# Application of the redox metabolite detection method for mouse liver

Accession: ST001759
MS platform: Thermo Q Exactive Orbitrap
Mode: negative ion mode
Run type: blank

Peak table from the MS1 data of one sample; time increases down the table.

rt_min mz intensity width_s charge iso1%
9.11 213.150 1.6e4 6 - -
9.11 163.040 1.5e4 11 - -
9.11 398.874 1.5e4 17 - -
9.11 137.941 1.2e4 9 - -
9.11 244.985 1.2e4 6 - -
9.13 158.976 2.0e4 26 - -
9.13 133.066 1.9e4 33 - -
9.13 192.103 1.8e4 11 - -
9.13 174.962 1.3e4 8 - -
9.13 197.097 1.2e4 6 - -
9.15 456.835 1.2e4 8 - -
9.16 166.044 2.4e4 8 - -
9.16 159.103 2.3e4 272 - -
9.16 199.134 2.3e4 29 - -
9.16 139.077 2.0e4 8 - -
9.16 233.924 1.8e4 8 - -
9.16 428.826 1.4e4 29 - -
9.16 359.892 1.4e4 3 - -
9.16 89.043 1.3e4 9 - -
9.16 173.046 1.3e4 6 - -
9.16 195.051 1.2e4 8 - -
9.18 358.881 1.8e4 24 - -
9.18 292.192 1.6e4 21 - -
9.18 460.847 1.5e4 5 - -
9.18 234.922 1.4e4 6 - -
9.18 251.165 1.3e4 8 - -
9.18 236.105 1.3e4 8 - -
9.21 114.020 2.0e4 48 - -
9.21 149.061 2.0e4 45 - -
9.21 247.912 1.7e4 4 - -
9.21 235.134 1.3e4 11 - -
9.21 300.904 1.2e4 6 - -
9.23 165.997 2.2e4 12 - -
9.23 150.938 1.9e4 23 - -
9.23 201.077 1.9e4 6 - -
9.23 267.144 1.4e4 9 - -
9.23 291.160 1.4e4 8 - -
9.23 341.196 1.3e4 3 - -
9.23 225.150 1.2e4 5 - -
9.23 260.918 1.2e4 8 - -
9.23 283.256 1.2e4 8 - -
9.26 145.087 2.1e4 39 - -
9.26 188.955 2.0e4 8 - -
9.26 136.975 1.9e4 6 - -
9.26 291.895 1.8e4 9 - -
9.26 163.077 1.8e4 26 - -
9.26 297.917 1.7e4 15 - -
9.26 126.020 1.5e4 11 - -
9.26 173.118 1.5e4 8 - -
9.26 116.072 1.4e4 14 - -
9.26 315.058 1.3e4 9 - -
9.26 414.847 1.2e4 11 - -
9.26 341.869 1.2e4 11 - -
9.28 116.035 2.1e4 20 - -
9.28 450.818 2.0e4 4 - -
9.28 299.914 1.5e4 11 - -
9.30 309.280 1.1e4 6 - -
9.31 139.077 2.2e4 8 - -
9.31 438.866 1.5e4 5 - -
9.33 170.997 2.5e4 6 - -
9.33 157.051 2.3e4 41 - -
9.33 123.009 2.1e4 45 - -
9.33 186.115 2.0e4 8 - -
9.33 213.150 1.7e4 12 - -
9.33 97.030 1.6e4 8 - -
9.33 247.170 1.6e4 26 - -
9.33 160.062 1.3e4 20 - -
9.33 142.051 1.3e4 11 - -
9.33 123.045 1.3e4 8 - -
9.33 321.211 1.2e4 8 - -
9.33 123.020 1.2e4 12 - -
9.36 187.061 2.2e4 65 - -
9.36 94.978 2.0e4 12 - -
9.36 125.061 1.9e4 12 - -
9.36 163.040 1.6e4 23 - -
9.36 181.087 1.4e4 8 - -
9.36 221.155 1.3e4 5 - -
9.36 313.165 1.2e4 4 - -
9.38 310.902 2.5e4 5 - -
9.38 207.139 2.4e4 21 - -
9.38 212.075 1.8e4 12 - -
9.38 370.870 1.2e4 5 - -
9.38 466.988 1.2e4 9 - -
9.41 86.025 2.0e4 50 - -
9.41 262.153 1.8e4 10 - -
9.41 130.051 1.7e4 9 - -
9.41 119.050 1.6e4 14 - -
9.41 167.071 1.6e4 8 - -
9.41 456.835 1.5e4 3 - -
9.41 141.020 1.3e4 11 - -
9.43 162.093 1.8e4 15 - -
9.43 308.883 1.6e4 6 - -
9.43 107.934 1.5e4 14 - -
9.45 372.067 1.2e4 9 - -
9.46 197.958 2.4e4 26 - -
9.46 123.056 2.3e4 20 - -
9.46 270.252 1.7e4 5 - -
9.46 164.940 1.6e4 9 - -
9.46 153.031 1.5e4 6 - -
9.46 242.176 1.5e4 3 - -
9.46 322.863 1.4e4 5 - -
9.46 151.051 1.3e4 9 - -
9.46 330.872 1.3e4 12 - -
9.46 126.020 1.3e4 6 - -
9.46 252.073 1.3e4 5 - -
9.46 252.892 1.2e4 6 - -
9.46 397.227 1.1e4 14 - -
9.46 279.907 1.1e4 6 - -
9.46 186.115 1.1e4 9 - -
9.48 378.874 1.3e4 6 - -
9.48 336.869 1.3e4 9 - -
9.48 460.834 1.2e4 8 - -
9.51 197.155 2.3e4 30 - -
9.51 311.892 1.2e4 6 - -
9.51 154.960 1.1e4 12 - -
9.53 282.911 2.1e4 6 - -
9.53 182.931 1.7e4 8 - -
9.53 121.066 1.6e4 8 - -
9.53 313.165 1.4e4 11 - -
9.53 142.051 1.3e4 6 - -
9.53 348.883 1.3e4 5 - -
9.53 178.096 1.3e4 8 - -
9.53 170.082 1.3e4 6 - -
9.56 201.077 1.8e4 24 - -
9.56 170.997 1.7e4 18 - -
9.56 108.046 1.6e4 9 - -
9.56 312.012 1.5e4 5 - -
9.56 253.145 1.4e4 17 - -
9.56 414.847 1.2e4 9 - -
9.58 251.165 1.3e4 12 - -
9.58 299.913 1.2e4 14 - -
9.58 460.849 1.2e4 5 - -
9.58 191.020 1.1e4 11 - -
9.61 114.020 2.1e4 15 - -
9.61 112.999 2.0e4 41 - -
9.61 149.061 1.7e4 18 - -
9.61 207.012 1.6e4 8 - -
9.61 236.174 1.5e4 7 - -
9.61 221.155 1.5e4 14 - -
9.61 247.931 1.4e4 6 - -
9.61 172.970 1.3e4 6 - -
9.61 367.359 1.1e4 6 - -
9.64 97.030 2.0e4 18 - -
9.64 278.882 1.8e4 5 - -
9.64 398.874 1.2e4 8 - -
9.64 267.144 1.2e4 8 - -
9.66 235.905 2.4e4 6 - -
9.66 125.061 2.3e4 43 - -
9.66 341.869 1.8e4 15 - -
9.66 238.949 1.5e4 8 - -
9.66 431.031 1.4e4 11 - -
9.66 130.051 1.3e4 6 - -
9.69 140.035 1.9e4 18 - -
9.69 166.051 1.8e4 6 - -
9.69 85.004 1.7e4 8 - -
9.69 94.977 1.7e4 8 - -
9.69 173.046 1.3e4 21 - -
9.69 141.019 1.3e4 9 - -
9.69 113.097 1.2e4 9 - -
9.71 179.056 2.2e4 38 - -
9.71 181.959 2.0e4 9 - -
9.71 160.062 1.7e4 9 - -
9.71 259.921 1.6e4 9 - -
9.71 141.056 1.6e4 15 - -
9.74 197.958 1.9e4 17 - -
9.74 94.030 1.8e4 14 - -
9.74 183.139 1.7e4 8 - -
9.74 145.087 1.7e4 27 - -
9.74 192.103 1.6e4 23 - -
9.76 123.009 1.5e4 12 - -
9.76 270.252 1.5e4 6 - -
9.76 300.904 1.3e4 7 - -
9.76 366.941 1.3e4 14 - -
9.76 321.211 1.1e4 5 - -
9.79 175.025 2.0e4 18 - -
9.79 327.180 1.6e4 6 - -
9.79 236.105 1.4e4 11 - -
9.79 355.188 1.4e4 8 - -
9.79 466.989 1.3e4 10 - -
9.81 207.103 2.0e4 9 - -
9.81 116.929 1.7e4 11 - -
9.81 123.056 1.7e4 9 - -
9.81 139.040 1.5e4 8 - -
9.81 166.044 1.4e4 32 - -
9.81 156.952 1.4e4 8 - -
9.81 322.872 1.2e4 12 - -
9.81 172.106 1.2e4 8 - -
9.84 167.038 2.5e4 81 - -
9.84 211.134 2.2e4 60 - -
9.84 291.160 1.8e4 5 - -
9.84 372.860 1.6e4 5 - -
9.84 251.165 1.5e4 9 - -
9.84 139.015 1.5e4 8 - -
9.84 119.035 1.2e4 8 - -
9.84 75.045 1.1e4 8 - -
9.86 182.956 2.2e4 11 - -
9.86 168.949 1.6e4 6 - -
9.86 311.892 1.4e4 15 - -
9.86 309.280 1.2e4 6 - -
9.86 336.869 1.2e4 8 - -
